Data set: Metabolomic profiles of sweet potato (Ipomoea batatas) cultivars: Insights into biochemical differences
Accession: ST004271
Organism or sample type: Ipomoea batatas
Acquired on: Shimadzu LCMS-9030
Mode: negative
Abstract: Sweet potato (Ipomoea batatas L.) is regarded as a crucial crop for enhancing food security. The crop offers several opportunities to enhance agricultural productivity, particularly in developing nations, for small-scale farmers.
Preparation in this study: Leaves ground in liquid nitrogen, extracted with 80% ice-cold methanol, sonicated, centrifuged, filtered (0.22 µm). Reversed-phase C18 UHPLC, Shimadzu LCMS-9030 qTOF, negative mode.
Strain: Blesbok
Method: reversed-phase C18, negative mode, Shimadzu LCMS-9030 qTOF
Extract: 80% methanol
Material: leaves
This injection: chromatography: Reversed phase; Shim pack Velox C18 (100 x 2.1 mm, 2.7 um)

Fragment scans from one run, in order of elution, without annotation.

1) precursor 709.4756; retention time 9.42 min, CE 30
279.234:100

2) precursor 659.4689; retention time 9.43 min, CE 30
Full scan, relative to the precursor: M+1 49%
255.234:100
423.250:80

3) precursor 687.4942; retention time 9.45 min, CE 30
255.231:34
280.230:53
281.249:100

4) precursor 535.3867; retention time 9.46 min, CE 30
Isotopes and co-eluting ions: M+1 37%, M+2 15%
489.383:100

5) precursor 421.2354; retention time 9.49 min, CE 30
185.021:100

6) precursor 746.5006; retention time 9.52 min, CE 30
710.524:100

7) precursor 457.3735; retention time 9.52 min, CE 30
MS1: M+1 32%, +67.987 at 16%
295.248:13
313.256:15
385.315:100
457.372:37

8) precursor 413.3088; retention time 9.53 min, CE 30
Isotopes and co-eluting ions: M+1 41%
145.029:25
413.309:100

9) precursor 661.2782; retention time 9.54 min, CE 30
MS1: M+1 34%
152.995:88
171.006:100
255.232:63
433.234:81

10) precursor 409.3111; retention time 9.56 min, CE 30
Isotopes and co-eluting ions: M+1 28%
409.281:19
409.311:100

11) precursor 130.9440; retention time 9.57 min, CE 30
100.933:100

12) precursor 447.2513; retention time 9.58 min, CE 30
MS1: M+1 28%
279.233:100

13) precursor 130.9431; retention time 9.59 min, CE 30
100.933:100

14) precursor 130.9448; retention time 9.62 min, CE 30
100.932:100

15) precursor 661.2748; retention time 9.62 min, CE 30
152.995:72
171.005:100
253.218:32
433.236:36

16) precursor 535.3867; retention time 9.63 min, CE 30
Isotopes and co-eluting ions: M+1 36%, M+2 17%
489.375:100

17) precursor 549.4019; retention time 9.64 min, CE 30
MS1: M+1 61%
517.347:100

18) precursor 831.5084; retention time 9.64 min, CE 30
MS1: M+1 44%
255.234:7
831.504:100

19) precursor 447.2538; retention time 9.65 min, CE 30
279.233:100

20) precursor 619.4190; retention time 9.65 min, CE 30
201.813:100

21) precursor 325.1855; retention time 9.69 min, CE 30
183.012:85
325.184:100

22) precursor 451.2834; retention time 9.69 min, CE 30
283.265:100

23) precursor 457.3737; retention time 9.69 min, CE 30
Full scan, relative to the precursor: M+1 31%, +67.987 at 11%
295.248:3
313.258:13
367.307:7
385.315:100
457.372:40

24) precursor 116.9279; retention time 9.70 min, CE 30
100.925:100

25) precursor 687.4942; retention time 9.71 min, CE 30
255.235:81
279.234:89
280.236:67
281.247:100

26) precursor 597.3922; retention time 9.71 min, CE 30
333.915:100

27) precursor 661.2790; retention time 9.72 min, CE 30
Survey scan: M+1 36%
152.995:100
171.005:96
423.220:19
433.238:54
661.279:68

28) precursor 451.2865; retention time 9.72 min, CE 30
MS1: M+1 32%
104.358:7
283.265:100

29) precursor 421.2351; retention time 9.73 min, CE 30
185.022:100

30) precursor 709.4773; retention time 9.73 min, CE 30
279.233:100
283.144:33

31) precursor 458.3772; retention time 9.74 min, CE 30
295.250:15
386.318:100
458.375:48

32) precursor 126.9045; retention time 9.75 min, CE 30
126.906:100

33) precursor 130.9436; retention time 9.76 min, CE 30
100.934:100

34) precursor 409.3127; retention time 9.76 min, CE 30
409.282:18
409.312:100

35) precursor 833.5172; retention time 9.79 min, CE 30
833.517:100

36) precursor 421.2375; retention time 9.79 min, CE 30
167.011:100

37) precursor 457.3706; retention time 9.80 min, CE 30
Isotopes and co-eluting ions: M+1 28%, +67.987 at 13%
299.888:5
313.259:12
331.271:4
367.307:5
385.315:100
457.374:34

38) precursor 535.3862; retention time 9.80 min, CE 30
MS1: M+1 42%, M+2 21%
489.380:100

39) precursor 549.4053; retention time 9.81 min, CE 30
173.042:100
306.007:65

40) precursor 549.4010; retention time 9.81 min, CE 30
503.398:100

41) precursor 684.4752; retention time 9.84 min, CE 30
218.151:28
255.234:35
277.217:95
278.219:100

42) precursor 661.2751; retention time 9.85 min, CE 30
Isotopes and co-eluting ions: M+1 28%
152.995:71
171.008:100
433.240:26

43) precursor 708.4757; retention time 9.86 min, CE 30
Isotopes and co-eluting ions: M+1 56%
277.215:57
278.219:62
279.233:100
280.237:87

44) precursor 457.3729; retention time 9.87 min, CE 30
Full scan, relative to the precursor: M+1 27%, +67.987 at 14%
313.257:12
385.314:100
385.862:4
457.375:39

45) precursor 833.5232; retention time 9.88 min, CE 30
833.518:100

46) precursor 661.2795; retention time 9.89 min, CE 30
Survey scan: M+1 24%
152.995:95
171.005:100
433.235:65

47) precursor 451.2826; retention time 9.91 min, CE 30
283.264:100

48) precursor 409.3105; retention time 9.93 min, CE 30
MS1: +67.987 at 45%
409.312:100
409.438:5

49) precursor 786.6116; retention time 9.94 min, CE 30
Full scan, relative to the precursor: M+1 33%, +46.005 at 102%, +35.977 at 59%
786.621:100

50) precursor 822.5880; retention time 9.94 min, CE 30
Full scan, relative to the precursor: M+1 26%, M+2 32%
786.618:100

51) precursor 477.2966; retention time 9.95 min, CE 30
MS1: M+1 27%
125.204:11
309.279:100

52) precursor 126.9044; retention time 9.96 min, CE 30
110.897:100

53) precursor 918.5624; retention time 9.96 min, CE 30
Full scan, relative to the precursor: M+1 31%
100.934:26
130.944:100

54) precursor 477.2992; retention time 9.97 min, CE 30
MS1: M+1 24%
309.281:100
389.195:7

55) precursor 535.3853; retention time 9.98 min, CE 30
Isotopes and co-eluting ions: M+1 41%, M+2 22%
489.382:100

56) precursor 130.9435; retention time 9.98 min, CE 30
100.933:100
124.812:33

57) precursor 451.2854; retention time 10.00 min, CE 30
283.266:100

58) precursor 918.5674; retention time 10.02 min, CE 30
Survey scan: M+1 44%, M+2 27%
100.933:67
130.943:100

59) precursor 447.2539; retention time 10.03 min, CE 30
279.233:100

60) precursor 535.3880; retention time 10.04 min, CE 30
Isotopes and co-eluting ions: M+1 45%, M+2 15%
152.194:67
424.657:100

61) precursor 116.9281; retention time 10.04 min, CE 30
100.925:100

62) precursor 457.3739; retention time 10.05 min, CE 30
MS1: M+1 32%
313.257:8
331.265:12
385.315:100
385.718:8
457.372:36

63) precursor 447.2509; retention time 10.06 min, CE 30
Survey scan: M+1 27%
279.232:100

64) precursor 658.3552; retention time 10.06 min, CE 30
346.272:8
419.902:10
658.356:100

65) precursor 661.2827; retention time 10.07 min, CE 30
152.996:100
171.007:98
362.256:19
433.240:68
661.289:57

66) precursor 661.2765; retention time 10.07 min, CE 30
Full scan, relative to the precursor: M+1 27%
152.995:100
171.006:93
255.235:38
433.238:72
661.277:45

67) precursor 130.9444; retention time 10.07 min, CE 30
100.932:100

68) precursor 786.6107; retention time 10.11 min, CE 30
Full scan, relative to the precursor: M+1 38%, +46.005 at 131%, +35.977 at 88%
786.611:100

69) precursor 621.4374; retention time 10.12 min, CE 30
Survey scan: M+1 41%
380.857:100

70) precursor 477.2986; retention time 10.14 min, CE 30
309.279:100

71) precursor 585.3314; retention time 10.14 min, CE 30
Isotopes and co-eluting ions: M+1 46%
159.083:100

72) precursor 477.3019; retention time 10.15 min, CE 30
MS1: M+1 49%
309.280:100

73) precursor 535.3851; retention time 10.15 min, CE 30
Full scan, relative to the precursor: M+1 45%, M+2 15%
137.058:100
166.747:70
348.487:71

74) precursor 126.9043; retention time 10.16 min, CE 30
126.904:100

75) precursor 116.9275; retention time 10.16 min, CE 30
100.925:100

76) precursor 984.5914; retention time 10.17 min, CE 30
246.197:43
277.218:100

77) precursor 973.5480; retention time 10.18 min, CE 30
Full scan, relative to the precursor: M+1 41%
973.550:100

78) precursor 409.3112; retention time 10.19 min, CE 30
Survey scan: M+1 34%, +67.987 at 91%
335.234:21
409.311:100

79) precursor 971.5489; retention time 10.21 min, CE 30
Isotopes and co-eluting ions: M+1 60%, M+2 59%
971.556:100

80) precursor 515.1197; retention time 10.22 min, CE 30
353.085:100

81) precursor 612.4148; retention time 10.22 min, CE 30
172.965:100

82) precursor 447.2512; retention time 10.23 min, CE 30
279.234:100

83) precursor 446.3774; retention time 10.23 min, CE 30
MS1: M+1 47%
163.073:20
446.378:100

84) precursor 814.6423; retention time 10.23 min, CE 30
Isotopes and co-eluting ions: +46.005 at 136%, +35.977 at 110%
101.023:100

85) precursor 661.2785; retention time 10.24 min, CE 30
152.996:41
171.006:100
433.235:61
454.974:10

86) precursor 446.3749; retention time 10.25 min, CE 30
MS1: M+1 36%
163.076:24
446.379:100

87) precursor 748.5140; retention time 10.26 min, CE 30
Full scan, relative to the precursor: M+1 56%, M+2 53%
712.535:100

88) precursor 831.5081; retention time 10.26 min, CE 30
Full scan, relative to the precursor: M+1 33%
831.505:100

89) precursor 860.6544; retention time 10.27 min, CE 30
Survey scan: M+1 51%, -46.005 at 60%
119.033:6
143.034:10
179.057:14
410.364:29
814.644:100

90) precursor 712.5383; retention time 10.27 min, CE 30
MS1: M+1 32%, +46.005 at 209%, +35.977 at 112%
532.473:100
712.539:65

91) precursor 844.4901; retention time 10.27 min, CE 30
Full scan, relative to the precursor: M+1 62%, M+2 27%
100.932:14
130.945:100
434.702:5

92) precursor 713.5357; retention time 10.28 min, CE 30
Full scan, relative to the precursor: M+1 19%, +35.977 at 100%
279.235:100

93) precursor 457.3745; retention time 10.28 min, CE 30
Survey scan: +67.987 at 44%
313.257:9
331.268:11
385.315:100
457.371:38

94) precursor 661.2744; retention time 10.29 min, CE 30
152.995:100
171.008:79
433.231:54
462.480:21

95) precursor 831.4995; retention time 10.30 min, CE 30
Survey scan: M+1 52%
116.927:12
277.218:7
831.505:100

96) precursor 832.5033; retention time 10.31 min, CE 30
116.929:18
382.334:31
786.614:100
832.510:100

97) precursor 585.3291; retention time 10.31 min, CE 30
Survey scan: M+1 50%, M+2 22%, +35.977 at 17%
159.084:100

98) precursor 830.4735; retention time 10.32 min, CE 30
116.928:100

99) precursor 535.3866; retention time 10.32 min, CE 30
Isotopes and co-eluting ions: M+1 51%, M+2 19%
489.379:100

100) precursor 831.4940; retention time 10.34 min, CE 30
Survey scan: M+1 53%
116.927:46
117.929:17
142.563:5
831.506:100
